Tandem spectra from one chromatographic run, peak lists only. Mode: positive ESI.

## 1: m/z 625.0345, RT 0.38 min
331.9553:2.3 | 393.9711:3.8 | 413.9749:2.4 | 415.9723:2.2 | 455.9893:2.7 | 475.9915:3.9 | 477.9892:5.6 | 540.0059:13.5 | 541.0112:3.2 | 558.0169:4.0 | 622.0293:100.0 | 623.0317:30.5

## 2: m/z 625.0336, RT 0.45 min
331.9525:2.6 | 393.9709:3.1 | 413.9784:2.9 | 415.9774:2.4 | 455.9858:2.3 | 475.9941:3.5 | 477.9912:5.8 | 540.0058:15.3 | 541.0063:3.4 | 558.0207:4.7 | 622.0292:100.0 | 623.0328:33.5

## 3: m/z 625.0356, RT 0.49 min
331.9561:2.1 | 393.9704:4.6 | 413.9813:2.4 | 415.9718:2.7 | 455.9899:3.7 | 475.9931:3.7 | 477.9884:5.9 | 540.0068:13.4 | 541.0049:3.4 | 558.0175:5.5 | 622.0291:100.0 | 623.0320:33.9

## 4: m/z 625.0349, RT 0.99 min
331.9516:2.4 | 393.9714:3.2 | 413.9746:3.1 | 415.9721:2.0 | 455.9874:3.4 | 475.9952:3.9 | 477.9902:5.4 | 540.0074:14.6 | 541.0117:3.3 | 558.0174:4.0 | 622.0289:100.0 | 623.0317:30.6

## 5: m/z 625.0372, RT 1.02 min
393.9731:2.8 | 413.9779:2.6 | 415.9717:2.9 | 455.9862:2.8 | 475.9914:3.5 | 477.9878:6.2 | 540.0071:16.0 | 541.0124:3.4 | 558.0146:4.7 | 622.0286:100.0 | 623.0314:35.6

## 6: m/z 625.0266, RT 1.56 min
331.9538:2.3 | 393.9708:2.8 | 413.9767:2.3 | 455.9885:2.5 | 475.9943:3.1 | 477.9886:5.9 | 540.0068:14.5 | 541.0116:3.6 | 558.0166:4.4 | 622.0286:100.0 | 623.0319:30.2

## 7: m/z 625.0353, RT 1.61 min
289.9446:2.0 | 331.9525:2.8 | 393.9709:3.6 | 455.9878:3.5 | 475.9945:3.3 | 477.9911:4.8 | 540.0043:17.8 | 541.0086:3.5 | 558.0156:5.9 | 622.0284:100.0 | 623.0318:35.6

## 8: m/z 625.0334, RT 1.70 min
393.9716:3.5 | 413.9749:2.6 | 455.9876:3.5 | 475.9930:3.4 | 477.9867:6.1 | 540.0049:13.4 | 541.0109:4.0 | 558.0168:6.1 | 622.0289:100.0 | 623.0325:31.9

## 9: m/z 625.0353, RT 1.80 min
331.9543:2.2 | 393.9694:3.5 | 413.9749:2.0 | 415.9720:2.0 | 455.9870:2.4 | 475.9919:3.7 | 477.9902:6.4 | 540.0065:14.5 | 541.0087:3.2 | 558.0181:4.3 | 622.0289:100.0 | 623.0327:33.0

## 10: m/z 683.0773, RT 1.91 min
264.0443:4.5 | 280.0144:4.0 | 281.9375:4.9 | 288.9403:4.4 | 326.8276:3.7 | 386.0230:4.8 | 393.9730:3.5 | 444.7263:5.5 | 492.8936:3.6 | 499.8846:4.0 | 507.8994:4.1 | 540.0001:15.6 | 540.9988:4.9 | 575.9728:3.5 | 602.0250:3.8 | 620.8709:4.1 | 622.0264:100.0 | 622.0986:6.5 | 623.0264:22.1

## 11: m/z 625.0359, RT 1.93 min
331.9541:2.2 | 393.9716:3.9 | 413.9756:3.8 | 415.9712:2.7 | 455.9879:2.6 | 475.9928:3.3 | 477.9890:5.0 | 540.0060:14.5 | 541.0092:3.3 | 558.0170:4.7 | 622.0291:100.0 | 623.0317:36.3

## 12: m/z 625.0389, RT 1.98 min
393.9717:3.7 | 413.9792:2.2 | 415.9724:2.3 | 455.9851:3.2 | 475.9930:3.9 | 477.9901:5.2 | 540.0061:13.5 | 541.0087:3.4 | 558.0145:4.5 | 622.0289:100.0 | 623.0330:33.2

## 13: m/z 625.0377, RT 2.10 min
393.9709:4.3 | 413.9792:2.1 | 415.9731:2.3 | 455.9905:2.1 | 475.9926:3.6 | 477.9908:6.0 | 540.0049:13.2 | 541.0083:3.4 | 558.0158:4.3 | 622.0289:100.0 | 623.0316:35.4

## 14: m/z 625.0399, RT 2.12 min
351.9607:2.1 | 393.9709:3.6 | 413.9779:3.3 | 415.9749:2.6 | 455.9890:3.4 | 475.9921:4.1 | 477.9898:5.3 | 540.0074:16.0 | 541.0098:4.1 | 558.0171:5.1 | 622.0291:100.0 | 623.0325:34.9

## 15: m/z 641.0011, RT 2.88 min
168.9037:63.6 | 264.9452:67.8 | 311.9949:71.1 | 330.9610:89.3 | 385.0081:68.6 | 444.9117:66.9 | 461.8085:65.3 | 488.8789:69.4 | 557.5418:100.0 | 561.3495:81.8 | 574.1862:81.0 | 602.0225:95.8

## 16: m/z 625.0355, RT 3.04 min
331.9535:2.7 | 393.9718:4.4 | 415.9739:2.4 | 475.9946:3.3 | 477.9898:6.0 | 540.0060:12.5 | 541.0118:3.7 | 558.0137:4.3 | 622.0300:100.0 | 623.0318:34.6

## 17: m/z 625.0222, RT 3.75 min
393.9698:3.4 | 413.9794:2.3 | 475.9911:2.6 | 477.9919:6.0 | 540.0066:13.6 | 541.0056:4.2 | 558.0182:3.5 | 622.0294:100.0 | 623.0313:33.4

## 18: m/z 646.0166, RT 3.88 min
130.0485:6.0 | 130.1062:6.5 | 275.9220:5.1 | 332.9144:6.9 | 337.0600:4.7 | 365.8781:5.7 | 372.9195:4.5 | 392.4150:5.0 | 422.0692:4.8 | 476.8224:4.6 | 483.8945:4.7 | 560.8143:5.6 | 575.8408:4.7 | 579.8174:4.7 | 644.0128:100.0 | 646.0095:10.9

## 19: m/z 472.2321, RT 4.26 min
167.0209:5.6 | 168.0227:4.7 | 182.0891:13.2 | 183.1024:100.0 | 183.1929:4.3 | 184.1073:14.2 | 213.9824:3.7 | 218.0356:5.8 | 265.9465:5.1 | 282.9060:5.6 | 283.0005:4.9 | 317.0276:6.7 | 320.9849:4.3 | 321.8985:5.0 | 338.9812:3.7 | 339.2240:4.2 | 360.8678:4.5 | 397.4028:4.2

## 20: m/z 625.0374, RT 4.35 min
331.9520:2.1 | 393.9720:4.0 | 413.9741:2.5 | 415.9717:2.5 | 455.9856:3.2 | 475.9933:4.6 | 477.9902:8.4 | 540.0073:12.5 | 541.0095:4.7 | 558.0171:6.0 | 622.0288:100.0 | 623.0330:31.9

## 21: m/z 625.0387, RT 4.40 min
331.9556:2.3 | 393.9727:3.2 | 415.9714:3.2 | 455.9882:3.2 | 475.9965:4.0 | 477.9885:7.8 | 540.0052:15.6 | 541.0065:4.1 | 558.0151:6.2 | 622.0291:100.0 | 623.0319:34.6

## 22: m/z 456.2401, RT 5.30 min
182.0990:13.3 | 183.1023:100.0 | 184.1062:11.4

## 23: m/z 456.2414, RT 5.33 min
146.9999:4.8 | 164.9339:7.4 | 165.0600:5.2 | 182.0962:50.9 | 183.1034:100.0 | 184.1024:17.9 | 187.0346:5.1 | 195.0253:6.2 | 215.0331:6.2 | 219.1048:4.5 | 237.0870:5.2 | 247.1721:5.9 | 262.8441:6.1 | 270.9477:4.5 | 282.0638:4.5 | 312.9944:5.2 | 316.0721:4.7 | 354.0416:6.7 | 356.9477:5.4 | 357.9861:5.7 | 370.9418:5.6 | 376.9846:5.2 | 417.1124:5.2 | 439.1610:5.2

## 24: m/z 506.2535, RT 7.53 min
83.0483:4.4 | 91.0615:5.8 | 105.0700:100.0 | 105.1141:4.4 | 106.0726:7.5 | 111.0408:12.1 | 119.0478:25.1 | 120.0509:4.4 | 121.0629:18.8 | 129.0543:13.7 | 140.0682:4.5 | 145.0630:4.8 | 159.0834:4.4 | 173.9727:5.3 | 185.0921:4.0 | 193.9185:5.2 | 220.8369:4.5 | 249.1121:64.9 | 250.1158:8.2 | 262.9858:5.5 | 271.2019:4.7 | 317.8885:4.2 | 369.1669:7.8 | 369.8174:4.5 | 375.7242:5.1 | 404.8217:4.9 | 406.7399:4.7 | 468.7429:4.6

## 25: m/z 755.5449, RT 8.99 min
116.8991:19.2 | 117.0898:21.4 | 118.0932:23.1 | 118.9696:28.6 | 154.0851:19.0 | 175.1452:20.1 | 191.0099:22.9 | 197.1127:22.3 | 233.1748:49.6 | 255.1585:21.6 | 284.8156:38.4 | 331.2079:19.2 | 371.2419:31.2 | 372.8662:19.4 | 389.2480:19.0 | 447.2907:100.0 | 481.7734:21.8 | 491.7505:24.0 | 505.3335:37.1 | 547.7336:19.2 | 563.3815:43.2 | 596.7347:19.2 | 621.4165:18.3 | 622.4252:19.7 | 661.4758:42.6 | 679.4568:30.8 | 695.4426:21.0 | 737.5092:23.8

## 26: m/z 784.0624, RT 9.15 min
101.0932:25.2 | 115.0642:19.8 | 132.0043:18.7 | 175.1307:48.0 | 193.1232:19.1 | 214.0780:27.3 | 233.1754:47.1 | 255.1572:43.6 | 258.8869:20.3 | 272.9415:21.4 | 291.2174:28.4 | 292.2280:22.4 | 313.2000:26.8 | 331.2155:62.0 | 371.2466:28.4 | 384.7417:25.4 | 389.2480:72.9 | 390.2570:33.6 | 447.3051:28.9 | 505.3410:100.0 | 556.3991:30.5 | 563.3680:33.8 | 619.3939:24.5 | 621.4084:63.4 | 679.4622:30.8 | 736.4835:21.9 | 737.4977:47.6 | 738.5125:25.4

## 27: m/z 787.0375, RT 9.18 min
157.1225:5.9 | 162.9064:4.5 | 175.1300:6.0 | 184.0730:4.8 | 215.1496:5.4 | 226.0882:6.9 | 233.1834:5.0 | 273.1801:5.6 | 286.0768:4.5 | 302.2024:4.7 | 313.1981:5.6 | 315.0199:4.5 | 331.2054:10.0 | 359.0298:5.0 | 389.2549:11.0 | 390.2714:4.9 | 447.2903:6.4 | 448.2991:10.0 | 505.3424:9.4 | 563.3785:17.2 | 564.3800:4.5 | 621.4103:6.1 | 678.4253:4.5 | 679.4569:4.7 | 719.4797:5.5 | 737.5029:5.6 | 738.6458:5.8 | 787.0452:100.0

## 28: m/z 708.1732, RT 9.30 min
119.0914:6.4 | 147.0636:6.8 | 174.0459:7.4 | 184.8929:6.1 | 190.9007:9.3 | 223.0700:7.1 | 268.9797:6.4 | 289.0008:7.1 | 299.0668:8.8 | 301.0578:8.2 | 304.0390:8.7 | 305.0255:7.0 | 309.2080:8.0 | 328.9952:7.1 | 341.0179:7.7 | 355.0839:12.8 | 357.0669:25.2 | 358.0679:13.1 | 361.0257:13.6 | 622.0339:11.6 | 708.1729:100.0

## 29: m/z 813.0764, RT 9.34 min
97.0646:19.4 | 115.0764:13.6 | 117.0894:82.9 | 135.0912:16.0 | 157.1217:26.8 | 173.0696:15.4 | 175.1296:25.3 | 175.1574:14.5 | 184.0267:12.7 | 184.0740:35.8 | 233.1804:24.0 | 235.1566:14.6 | 291.2179:18.9 | 389.1591:14.2 | 389.2458:36.2 | 445.2760:15.1 | 447.2982:100.0 | 505.3276:33.7 | 506.3332:39.2 | 507.3323:15.7 | 563.3813:63.8 | 564.3741:21.4 | 621.4119:21.7 | 622.4179:42.6 | 679.4636:26.0 | 735.4811:13.9 | 737.5038:27.8 | 739.5259:14.9

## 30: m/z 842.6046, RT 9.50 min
106.0365:18.5 | 115.0772:15.9 | 117.0896:45.8 | 173.0318:15.0 | 175.1306:31.1 | 186.1252:19.9 | 255.1522:16.5 | 302.2025:14.9 | 313.2050:16.2 | 331.2099:40.6 | 371.1631:15.3 | 389.2543:46.8 | 390.2551:18.5 | 402.7353:14.6 | 429.2814:14.5 | 447.2961:100.0 | 487.3337:20.7 | 505.3433:33.3 | 506.3306:21.9 | 541.4095:16.1 | 563.3777:79.8 | 621.4183:48.1 | 622.4244:23.5 | 679.4606:78.0 | 680.4583:23.0 | 737.5112:25.6 | 738.4994:16.7 | 795.5524:30.9

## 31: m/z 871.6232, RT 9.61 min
118.0956:19.3 | 157.1023:26.4 | 175.1376:59.8 | 176.1379:23.2 | 233.1783:34.5 | 244.1656:19.4 | 313.1992:20.3 | 331.2116:27.7 | 349.2607:25.4 | 384.6828:21.7 | 387.2400:17.6 | 389.2520:100.0 | 445.2809:20.9 | 447.2968:50.9 | 505.3364:43.4 | 561.3547:20.8 | 563.3849:84.4 | 563.4592:20.8 | 564.3812:19.9 | 621.4222:63.9 | 679.4539:57.2 | 681.4806:17.6 | 737.5073:62.4 | 738.5141:45.7 | 795.5482:86.1 | 796.5390:29.8 | 853.5901:39.6 | 854.5927:17.6

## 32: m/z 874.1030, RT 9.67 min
99.0791:3.3 | 117.0926:4.0 | 157.1135:4.1 | 175.1348:5.3 | 177.1183:3.1 | 215.1445:6.3 | 284.8184:5.6 | 331.2163:4.7 | 389.2592:7.9 | 402.7302:3.4 | 447.2899:16.3 | 505.3336:5.4 | 563.3807:6.2 | 564.3788:4.0 | 564.4128:3.3 | 619.4099:3.2 | 621.4171:7.9 | 622.4217:5.8 | 679.4658:13.4 | 680.4592:6.9 | 737.4983:9.0 | 738.5064:5.7 | 795.5478:4.6 | 796.5431:3.2 | 821.1131:3.0 | 853.5858:9.0 | 854.5992:3.1 | 874.1058:100.0

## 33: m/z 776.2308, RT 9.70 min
167.0579:6.4 | 223.0644:27.8 | 224.0606:5.8 | 225.0448:5.4 | 226.0396:8.4 | 281.0503:10.4 | 284.8208:6.0 | 285.0172:16.1 | 286.0125:5.3 | 287.0060:5.1 | 297.0808:7.0 | 299.0627:41.5 | 300.0630:18.8 | 303.0184:11.8 | 341.0173:11.3 | 355.0711:100.0 | 356.0702:38.4 | 357.0728:21.7 | 359.0308:49.6 | 360.0376:12.1 | 361.0256:5.4 | 371.1007:27.1 | 372.1024:6.0 | 373.0983:13.7 | 375.0862:6.8 | 429.0867:16.4 | 430.0874:8.1 | 445.1214:10.0

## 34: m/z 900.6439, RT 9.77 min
81.0343:19.8 | 99.0755:18.7 | 117.0951:20.2 | 157.1234:47.2 | 175.1293:78.9 | 197.1186:18.4 | 233.1778:22.6 | 284.8152:18.7 | 291.2190:26.2 | 313.2025:18.9 | 331.2090:21.5 | 389.2497:28.0 | 390.2568:22.1 | 447.2971:87.5 | 505.3431:53.4 | 506.3648:24.3 | 563.3764:100.0 | 564.3775:37.2 | 621.4246:53.5 | 622.4293:44.5 | 679.4514:80.8 | 735.4825:17.8 | 737.5061:61.4 | 738.5142:24.2 | 795.5392:50.6 | 796.5516:18.0 | 853.5872:30.1 | 854.5867:24.0

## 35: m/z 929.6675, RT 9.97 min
117.0938:46.9 | 157.1200:43.6 | 159.1378:45.4 | 190.9041:37.4 | 197.1187:46.7 | 206.1356:33.3 | 244.1679:31.7 | 245.8456:27.8 | 309.2304:32.2 | 331.2072:41.5 | 347.0112:28.9 | 389.2461:43.3 | 447.2895:35.6 | 448.2932:58.3 | 505.3345:29.9 | 563.3832:84.3 | 621.4290:92.8 | 622.4282:43.8 | 679.4564:67.8 | 737.4985:63.9 | 737.5301:61.1 | 738.5297:54.1 | 795.5364:56.7 | 796.5474:100.0 | 853.5916:61.1 | 854.5957:37.1 | 911.6345:32.7 | 912.6188:29.4

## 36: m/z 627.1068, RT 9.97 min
137.1090:21.6 | 175.1354:74.1 | 184.8901:24.0 | 208.9102:20.6 | 233.1731:25.0 | 299.0607:24.2 | 309.0255:23.2 | 313.1977:54.4 | 313.6979:20.6 | 342.2142:20.2 | 380.7426:22.6 | 389.2507:68.6 | 409.2706:24.0 | 438.2878:28.3 | 447.2955:82.3 | 467.2979:22.8 | 467.8235:41.8 | 496.3251:29.1 | 505.3339:100.0 | 506.3384:58.7 | 525.3821:22.6 | 561.3613:27.9 | 563.3783:82.1 | 564.3806:52.6 | 621.4209:75.4 | 622.4156:30.1 | 624.0400:64.5 | 625.0424:31.8

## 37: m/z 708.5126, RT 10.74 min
176.0648:2.2 | 383.1386:2.9 | 439.2035:12.7 | 440.2090:5.6 | 495.2024:3.1 | 495.2668:82.2 | 496.2720:27.1 | 497.2700:3.7 | 551.3270:100.0 | 552.3339:28.3 | 553.3358:6.1 | 607.3923:81.2 | 607.4844:2.8 | 608.3941:32.9 | 609.3938:7.2 | 663.4569:65.5 | 664.4555:23.8 | 665.4609:5.7 | 706.1422:3.6 | 706.4860:8.1 | 706.8143:8.5

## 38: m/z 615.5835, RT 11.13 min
138.9053:6.2 | 145.0995:6.2 | 152.0543:4.3 | 176.0784:5.8 | 192.9026:4.9 | 208.9026:7.4 | 242.0107:5.4 | 256.9925:5.2 | 268.9995:4.4 | 283.2575:5.5 | 305.9349:4.8 | 323.1086:4.8 | 330.8189:5.7 | 345.1271:4.6 | 346.0134:6.6 | 448.0517:5.4 | 546.9669:4.6 | 559.5172:21.9 | 560.5140:5.3 | 615.5824:100.0

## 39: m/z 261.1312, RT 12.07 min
108.0772:5.2 | 125.0873:4.9 | 135.0889:6.3 | 135.1089:6.8 | 137.1021:5.1 | 175.0766:5.5 | 179.1326:4.9 | 194.0255:6.3 | 218.1440:5.0 | 219.1202:5.0 | 221.0793:4.5 | 261.1313:100.0

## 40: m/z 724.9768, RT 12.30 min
560.9945:2.5 | 582.0172:7.8 | 602.0244:8.5 | 637.9534:3.9 | 639.9446:3.2 | 661.9504:2.0 | 663.9468:3.2 | 681.9579:15.6 | 683.9532:20.6 | 684.9534:5.5 | 685.9530:9.6 | 701.9604:100.0 | 702.9635:14.2 | 703.9598:34.9 | 704.0338:2.1 | 704.9629:4.2 | 711.9539:13.8 | 712.9638:3.0 | 713.9603:6.3 | 724.9689:3.2

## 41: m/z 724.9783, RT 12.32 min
250.9401:2.5 | 582.0206:7.3 | 602.0185:7.0 | 637.9546:3.3 | 661.9590:2.4 | 663.9510:4.5 | 681.9562:10.7 | 683.9529:22.0 | 684.9532:2.5 | 685.9468:3.6 | 701.9613:100.0 | 702.9690:13.0 | 703.9639:43.0 | 704.9609:3.6 | 711.9595:11.3 | 712.9604:3.1 | 713.9464:5.5 | 724.9738:3.3

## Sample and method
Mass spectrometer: impact
Run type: blank
Method: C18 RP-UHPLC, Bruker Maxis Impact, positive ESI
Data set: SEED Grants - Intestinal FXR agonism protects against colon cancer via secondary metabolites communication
